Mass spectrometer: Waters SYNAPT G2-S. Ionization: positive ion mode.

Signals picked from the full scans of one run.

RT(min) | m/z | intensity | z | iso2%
0.12 | 301.861 | 6.0e2 | - | -
0.16 | 98.985 | 7.7e2 | - | -
0.16 | 237.221 | 7.6e2 | - | -
0.17 | 302.078 | 7.4e2 | - | -
0.21 | 336.099 | 1.2e3 | - | -
0.21 | 196.917 | 9.7e2 | - | -
0.21 | 121.101 | 6.6e2 | - | -
0.21 | 136.023 | 6.3e2 | - | -
0.23 | 134.069 | 8.1e2 | - | -
0.23 | 421.191 | 6.6e2 | - | -
0.24 | 689.530 | 9.0e2 | - | -
0.24 | 582.257 | 6.6e2 | - | -
0.24 | 101.950 | 6.0e2 | - | -
0.26 | 483.366 | 8.6e2 | - | -
0.26 | 221.153 | 6.7e2 | - | -
0.26 | 299.147 | 6.1e2 | - | -
0.26 | 258.943 | 5.9e2 | - | -
0.28 | 185.114 | 9.3e2 | - | -
0.28 | 268.911 | 8.0e2 | - | -
0.28 | 118.921 | 7.4e2 | - | -
0.28 | 195.121 | 6.3e2 | - | -
0.29 | 367.334 | 6.5e2 | - | -
0.31 | 265.142 | 8.2e2 | - | -
0.33 | 622.491 | 1.5e3 | - | -
0.36 | 307.096 | 3.6e3 | - | -
0.38 | 96.961 | 9.4e3 | - | -
0.38 | 254.868 | 1.8e3 | - | -
0.38 | 141.921 | 1.6e3 | - | -
0.38 | 220.861 | 1.6e3 | - | -
0.38 | 155.974 | 1.6e3 | - | -
0.38 | 266.172 | 1.5e3 | - | -
0.38 | 265.252 | 1.4e3 | - | -
0.38 | 215.914 | 1.4e3 | - | -
0.38 | 107.060 | 1.3e3 | - | -
0.38 | 245.136 | 1.1e3 | - | -
0.40 | 358.072 | 1.5e5 | 1 | 6
0.40 | 113.964 | 5.8e4 | 1 | 4
0.40 | 374.046 | 3.2e4 | 1 | 15
0.40 | 169.548 | 1.9e4 | 2 | -
0.40 | 72.937 | 1.6e4 | - | -
0.40 | 122.964 | 9.0e3 | - | -
0.40 | 98.961 | 7.8e3 | - | -
0.40 | 230.890 | 7.2e3 | - | -
0.40 | 167.993 | 7.0e3 | - | -
0.40 | 246.862 | 5.3e3 | - | -
0.40 | 141.959 | 5.1e3 | - | -
0.40 | 261.130 | 4.2e3 | - | -
0.40 | 244.041 | 3.7e3 | - | -
0.40 | 436.015 | 3.3e3 | - | -
0.40 | 100.957 | 3.2e3 | - | -
0.40 | 371.270 | 2.9e3 | - | -
0.40 | 141.983 | 2.8e3 | - | -
0.40 | 337.181 | 2.8e3 | 1 | -
0.40 | 321.242 | 2.5e3 | - | -
0.40 | 146.974 | 2.5e3 | - | -
0.40 | 236.833 | 2.3e3 | - | -
0.40 | 193.930 | 2.0e3 | - | -
0.40 | 313.110 | 1.9e3 | - | -
0.40 | 399.293 | 1.9e3 | - | -
0.40 | 124.965 | 1.9e3 | - | -
0.40 | 362.107 | 1.9e3 | - | -
0.40 | 463.170 | 1.9e3 | - | -
0.40 | 437.192 | 1.8e3 | - | -
0.40 | 361.269 | 1.6e3 | - | -
0.40 | 169.990 | 1.6e3 | - | -
0.40 | 172.862 | 1.6e3 | - | -
0.40 | 95.953 | 1.5e3 | - | -
0.40 | 637.304 | 1.3e3 | - | -
0.40 | 399.120 | 1.3e3 | - | -
0.40 | 154.990 | 1.3e3 | - | -
0.40 | 158.071 | 1.2e3 | - | -
0.40 | 329.242 | 1.1e3 | - | -
0.41 | 336.090 | 4.9e5 | 1 | 6
0.41 | 175.032 | 3.9e5 | 1 | 5
0.41 | 168.549 | 2.9e5 | 2 | -
0.41 | 245.049 | 1.4e5 | 1 | 6
0.41 | 134.071 | 1.0e5 | 1 | -
0.41 | 131.060 | 3.1e4 | 1 | -
0.41 | 186.066 | 2.9e4 | 1 | -
0.41 | 93.057 | 2.6e4 | 1 | -
0.41 | 92.049 | 2.4e4 | - | -
0.41 | 323.225 | 1.9e4 | 1 | -
0.41 | 208.054 | 1.8e4 | 1 | -
0.41 | 131.930 | 1.7e4 | - | -
0.41 | 174.024 | 1.7e4 | - | -
0.41 | 380.223 | 1.6e4 | 1 | -
0.41 | 295.194 | 1.5e4 | 1 | -
0.41 | 299.294 | 1.4e4 | 1 | -
0.41 | 97.969 | 1.4e4 | - | -
0.41 | 339.197 | 1.2e4 | 1 | 10
0.41 | 352.192 | 1.2e4 | 1 | -
0.41 | 151.032 | 1.0e4 | - | -
0.41 | 271.262 | 9.8e3 | 1 | -
0.41 | 311.166 | 9.5e3 | 1 | -
0.41 | 203.027 | 6.4e3 | - | -
0.41 | 228.022 | 5.7e3 | - | -
0.41 | 320.243 | 5.6e3 | - | -
0.41 | 350.106 | 5.2e3 | - | -
0.41 | 143.060 | 5.2e3 | - | -
0.41 | 191.941 | 5.0e3 | - | -
0.41 | 550.163 | 4.6e3 | 1 | -
0.41 | 137.987 | 4.5e3 | - | -
0.41 | 275.586 | 4.3e3 | 2 | -
0.41 | 181.557 | 4.3e3 | 2 | -
0.41 | 90.903 | 4.0e3 | - | -
0.41 | 130.958 | 3.9e3 | - | -
0.41 | 230.037 | 3.5e3 | - | -
0.41 | 111.968 | 3.4e3 | - | -
0.41 | 420.042 | 3.2e3 | - | -
0.41 | 147.055 | 3.2e3 | - | -
0.41 | 279.216 | 3.1e3 | - | -
0.41 | 349.276 | 3.1e3 | - | -
0.41 | 142.052 | 2.9e3 | - | -
0.41 | 404.065 | 2.6e3 | - | -
0.41 | 337.204 | 2.5e3 | - | -
0.41 | 473.315 | 2.2e3 | - | -
0.41 | 266.074 | 2.2e3 | - | -
0.41 | 186.900 | 2.2e3 | - | -
0.41 | 132.955 | 2.1e3 | - | -
0.41 | 425.985 | 2.1e3 | - | -
0.41 | 211.062 | 2.0e3 | - | -
0.41 | 134.954 | 2.0e3 | - | -
0.41 | 196.001 | 2.0e3 | - | -
0.41 | 201.035 | 2.0e3 | - | -
0.41 | 421.251 | 2.0e3 | - | -
0.41 | 271.064 | 1.9e3 | - | -
0.41 | 200.027 | 1.9e3 | - | -
0.41 | 243.032 | 1.9e3 | - | -
0.41 | 208.912 | 1.8e3 | - | -
0.41 | 469.155 | 1.7e3 | - | -
0.41 | 403.169 | 1.7e3 | - | -
0.41 | 260.954 | 1.7e3 | - | -
0.41 | 119.060 | 1.7e3 | - | -
0.41 | 309.151 | 1.6e3 | - | -
0.41 | 335.164 | 1.6e3 | - | -
0.41 | 160.035 | 1.6e3 | - | -
0.41 | 419.275 | 1.5e3 | - | -
0.41 | 150.915 | 1.5e3 | - | -
0.41 | 388.217 | 1.5e3 | - | -
0.41 | 168.068 | 1.4e3 | - | -
0.41 | 441.124 | 1.3e3 | - | -
0.41 | 507.327 | 1.3e3 | - | -
0.41 | 408.128 | 1.2e3 | - | -
0.41 | 109.076 | 1.2e3 | - | -
0.41 | 475.297 | 1.2e3 | - | -
0.41 | 276.931 | 1.2e3 | - | -
0.41 | 419.233 | 1.1e3 | - | -
0.41 | 321.315 | 1.1e3 | - | -
0.41 | 133.076 | 1.1e3 | - | -
0.43 | 553.385 | 2.1e5 | 1 | 7
0.43 | 348.273 | 6.9e3 | - | -
0.43 | 139.988 | 4.8e3 | - | -
0.43 | 342.237 | 4.5e3 | 1 | -
0.43 | 379.702 | 4.4e3 | 2 | -
0.43 | 556.386 | 3.8e3 | - | -
0.43 | 417.138 | 3.5e3 | - | -
0.43 | 307.247 | 3.2e3 | - | -
0.43 | 415.272 | 3.0e3 | - | -
0.43 | 418.136 | 2.5e3 | - | -
0.43 | 329.122 | 2.5e3 | - | -
0.43 | 377.107 | 2.4e3 | - | -
0.43 | 387.241 | 2.4e3 | - | -
0.43 | 389.300 | 2.3e3 | - | -
0.43 | 127.979 | 2.3e3 | - | -
0.43 | 551.371 | 2.2e3 | - | -
0.43 | 462.250 | 1.9e3 | - | -
0.43 | 165.991 | 1.9e3 | - | -
0.43 | 393.220 | 1.9e3 | - | -
0.43 | 139.924 | 1.9e3 | - | -
0.43 | 163.990 | 1.8e3 | - | -
0.43 | 368.236 | 1.8e3 | - | -
0.43 | 345.157 | 1.7e3 | - | -
0.43 | 232.955 | 1.7e3 | - | -
0.43 | 547.401 | 1.6e3 | - | -
0.43 | 463.301 | 1.6e3 | - | -
0.43 | 309.243 | 1.5e3 | - | -
0.43 | 436.158 | 1.5e3 | - | -
0.43 | 273.187 | 1.4e3 | - | -
0.43 | 368.275 | 1.4e3 | - | -
0.43 | 201.047 | 1.4e3 | - | -
0.43 | 631.335 | 1.4e3 | - | -
0.43 | 722.505 | 1.3e3 | - | -
0.43 | 312.325 | 1.2e3 | - | -
0.43 | 93.974 | 1.1e3 | - | -
0.43 | 129.934 | 1.1e3 | - | -
0.43 | 97.101 | 9.5e2 | - | -
0.43 | 173.131 | 9.5e2 | - | -
0.43 | 81.937 | 9.3e2 | - | -
0.43 | 186.919 | 9.2e2 | - | -
0.43 | 503.147 | 9.1e2 | - | -
0.45 | 531.406 | 7.7e4 | 1 | 12
0.45 | 370.268 | 5.4e3 | - | -
0.45 | 361.134 | 5.0e3 | - | -
0.45 | 401.166 | 4.6e3 | - | -
0.45 | 351.202 | 2.5e3 | - | -
0.45 | 453.181 | 2.3e3 | - | -
0.45 | 806.503 | 2.2e3 | 1 | -
0.45 | 396.268 | 2.1e3 | - | -
0.45 | 605.521 | 1.9e3 | - | -
0.45 | 615.361 | 1.6e3 | - | -
